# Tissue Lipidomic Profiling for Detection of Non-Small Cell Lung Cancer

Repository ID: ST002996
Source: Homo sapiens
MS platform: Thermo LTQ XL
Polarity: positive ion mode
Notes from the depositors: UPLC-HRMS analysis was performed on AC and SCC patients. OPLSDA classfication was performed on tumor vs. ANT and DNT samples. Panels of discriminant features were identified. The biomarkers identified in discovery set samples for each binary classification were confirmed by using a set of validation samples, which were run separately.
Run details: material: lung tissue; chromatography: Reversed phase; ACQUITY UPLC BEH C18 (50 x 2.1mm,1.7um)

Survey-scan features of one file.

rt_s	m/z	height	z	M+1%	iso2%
690	758.213	2.2e7	1	63	-
697	850.659	1.3e7	1	53	-
700	774.627	2.0e7	-	-	-
700	627.528	4.9e6	-	-	-
701	663.568	3.8e7	-	-	-
702	829.670	5.0e6	-	-	-
703	825.645	6.2e6	-	-	-
704	775.631	1.2e7	-	-	-
704	668.523	7.4e6	-	-	-
706	341.301	1.0e7	-	-	-
706	664.571	9.3e6	-	-	-
707	782.594	7.3e6	1	50	-
708	662.565	7.5e7	-	-	-
708	824.643	1.5e7	-	-	-
708	612.550	5.7e6	1	57	-
709	667.520	1.3e7	-	-	-
709	645.538	7.4e6	-	-	-
710	876.675	2.8e7	1	68	31
711	688.580	5.7e6	-	-	-
713	384.343	9.5e6	-	-	-
715	806.598	6.3e6	-	-	-
716	803.656	7.1e6	-	-	-
716	705.555	5.1e6	-	-	-
720	1134.776	5.3e6	-	-	-
722	704.552	6.9e6	-	-	-
723	339.342	4.9e6	-	-	-
725	730.567	3.3e7	1	48	12
725	827.663	6.0e6	-	-	-
726	1135.780	4.9e6	-	-	-
729	338.338	2.0e7	-	-	-
729	826.658	1.1e7	-	-	-
731	578.582	6.7e6	-	-	-
735	643.522	5.4e6	-	-	-
737	852.675	9.3e6	-	-	-
739	638.566	7.0e6	-	-	-
740	853.678	6.4e6	-	-	-
745	835.657	1.1e7	-	-	-
751	813.675	8.6e8	1	52	-
753	184.071	2.7e7	-	-	-
763	816.638	1.3e7	-	-	-
763	972.722	4.6e6	-	-	-
764	747.565	5.8e6	-	-	-
767	594.576	6.2e6	-	-	-
770	790.622	1.6e7	-	-	-
770	790.666	9.8e6	-	-	-
771	817.641	6.4e6	-	-	-
772	787.659	3.3e8	1	53	-
778	839.690	2.1e7	1	55	-
778	791.626	7.4e6	-	-	-
781	836.659	5.5e6	-	-	-
786	647.451	3.7e7	-	-	-
789	809.641	5.6e6	-	-	-
791	664.579	4.8e6	-	-	-
792	648.454	1.7e7	1	24	-
792	620.591	7.2e6	-	-	-
794	602.580	5.6e6	1	39	-
796	628.595	1.7e7	-	-	-
798	646.606	3.0e7	1	54	-
798	124.999	5.5e6	-	-	-
800	629.599	8.4e6	1	52	-
800	902.688	5.5e6	-	-	-
800	576.565	4.6e6	-	-	-
801	810.672	3.8e7	1	50	-
801	792.662	9.2e6	-	-	-
801	842.653	7.3e6	1	56	-
802	787.596	9.5e6	-	-	-
802	799.659	8.4e6	-	-	-
802	800.606	5.8e6	-	-	-
803	338.338	1.5e7	1	37	-
803	774.591	1.0e7	1	49	-
803	748.612	7.8e6	-	-	-
804	784.657	2.7e7	1	49	22
804	766.646	6.4e6	1	61	-
804	868.668	5.5e6	-	-	-
806	816.692	5.5e7	1	27	5
806	789.612	1.7e7	-	-	-
806	791.553	7.3e6	-	-	-
806	872.626	7.1e6	-	-	-
806	812.605	5.5e6	-	-	-
806	593.591	4.9e6	-	-	-
807	789.667	5.1e7	1	48	10
807	690.594	6.9e6	-	-	-
808	827.690	5.1e7	1	51	16
808	846.611	1.9e7	1	41	-
808	876.673	1.4e7	1	54	-
808	746.596	7.0e6	-	-	-
808	720.581	5.5e6	-	-	-
811	801.674	4.4e8	1	48	14
813	833.698	6.0e6	1	66	-
814	832.230	2.2e7	1	68	59
814	763.595	8.8e6	-	-	-
814	616.596	5.0e6	-	-	-
815	878.688	4.2e7	1	64	-
815	634.606	9.9e6	1	62	-
816	852.674	2.2e7	1	65	-
816	904.704	1.1e7	1	49	-
816	829.675	1.1e7	-	-	-
816	835.626	7.6e6	-	-	-
817	811.660	1.5e7	-	-	-
817	831.685	1.4e7	1	52	-
817	752.549	6.2e6	-	-	-
817	759.628	4.9e6	-	-	-
818	854.689	3.0e7	1	50	17
818	808.611	7.5e6	-	-	-
820	1136.789	6.9e6	1	59	-
820	640.581	5.1e6	-	-	-
821	828.672	1.5e7	-	-	-
822	788.608	2.7e7	-	-	-
822	632.627	1.9e7	1	39	-
822	762.591	1.8e7	-	-	-
822	798.672	1.7e7	1	49	-
822	812.663	7.3e6	-	-	-
822	784.613	5.2e6	-	-	-
823	606.611	1.3e7	1	48	-
823	844.668	1.2e7	1	50	-
823	758.596	6.1e6	-	-	-
824	841.704	4.3e7	1	61	19
824	870.683	9.3e6	-	-	-
824	780.663	5.2e6	-	-	-
825	974.737	6.2e6	-	-	-
826	648.620	1.3e8	1	53	13
826	630.610	7.0e7	1	46	15
828	815.689	1.0e9	1	54	16
829	837.672	8.9e6	1	44	-
830	622.605	3.8e7	1	42	-
830	604.595	2.2e7	-	-	-
833	605.599	9.2e6	-	-	-
833	871.687	4.9e6	-	-	-
837	812.689	4.6e7	-	-	-
838	794.678	1.2e7	1	70	-
839	906.249	2.2e7	1	74	71
840	818.703	3.2e7	1	23	-
840	831.692	1.1e7	1	33	-
842	830.690	1.3e7	-	-	-
843	906.720	6.2e6	1	62	-
843	369.348	5.5e6	-	-	-
843	662.638	5.2e6	1	50	-
844	829.708	5.2e7	1	41	-
844	856.707	1.7e7	1	57	-
845	636.623	3.4e7	1	48	-
845	618.612	2.5e7	1	38	-
846	880.706	2.0e7	1	66	-
846	804.676	1.0e7	1	60	-
846	651.641	7.6e6	-	-	-
847	874.644	1.0e7	1	59	-
847	624.623	8.9e6	1	45	-
847	663.448	5.9e6	-	-	-
852	634.643	3.0e7	1	57	11
852	608.629	8.5e6	-	-	-
852	898.718	6.0e6	-	-	-
853	102.091	8.4e6	-	-	-
853	812.648	6.6e6	-	-	-
854	872.702	1.2e7	1	44	-
854	676.654	8.6e6	1	45	-
854	846.687	8.6e6	1	77	-
858	843.724	2.5e7	1	60	26
859	650.639	1.7e8	1	45	11
859	632.628	9.4e7	1	42	-
859	672.621	1.4e7	1	49	-
859	575.499	4.6e6	-	-	-
860	980.269	2.4e7	1	84	77
860	282.276	5.3e6	-	-	-
861	638.636	5.8e6	1	54	-
863	830.656	6.7e6	1	55	-
864	121.123	6.9e6	-	-	-
870	858.725	5.6e6	-	-	-
871	832.710	1.4e7	1	48	-
871	664.656	1.0e7	1	44	-
871	646.645	6.2e6	-	-	-
873	652.656	3.0e7	1	46	13
879	636.661	1.1e7	-	-	-
879	637.665	8.0e6	-	-	-
880	1054.290	2.3e7	1	94	82
884	678.672	4.8e6	-	-	-
888	121.121	4.8e7	-	-	-
888	918.747	6.6e6	-	-	-
888	968.764	6.4e6	1	82	-
890	885.666	1.1e7	1	74	-
891	880.711	9.4e7	1	71	24
891	863.685	3.4e7	1	65	20
891	197.080	1.1e7	-	-	-
891	406.327	9.2e6	-	-	-
891	919.751	5.2e6	-	-	-
892	894.748	2.5e7	1	64	-
895	1129.308	2.1e7	1	84	65
895	944.763	1.7e7	1	63	-
896	1128.308	1.7e7	-	-	-
896	868.732	1.3e7	1	57	-
896	623.499	4.8e6	-	-	-
901	599.499	7.5e7	1	42	-
902	970.777	7.2e6	1	67	-
902	997.795	5.8e6	-	-	-
903	996.793	4.9e6	-	-	-
904	844.732	2.6e7	1	49	15
904	818.716	9.3e6	1	53	-
904	625.515	9.3e6	-	-	-
908	896.763	9.2e7	1	69	-
908	870.748	5.0e7	1	70	-
911	946.777	2.5e7	1	56	-
911	972.793	1.2e7	1	54	-
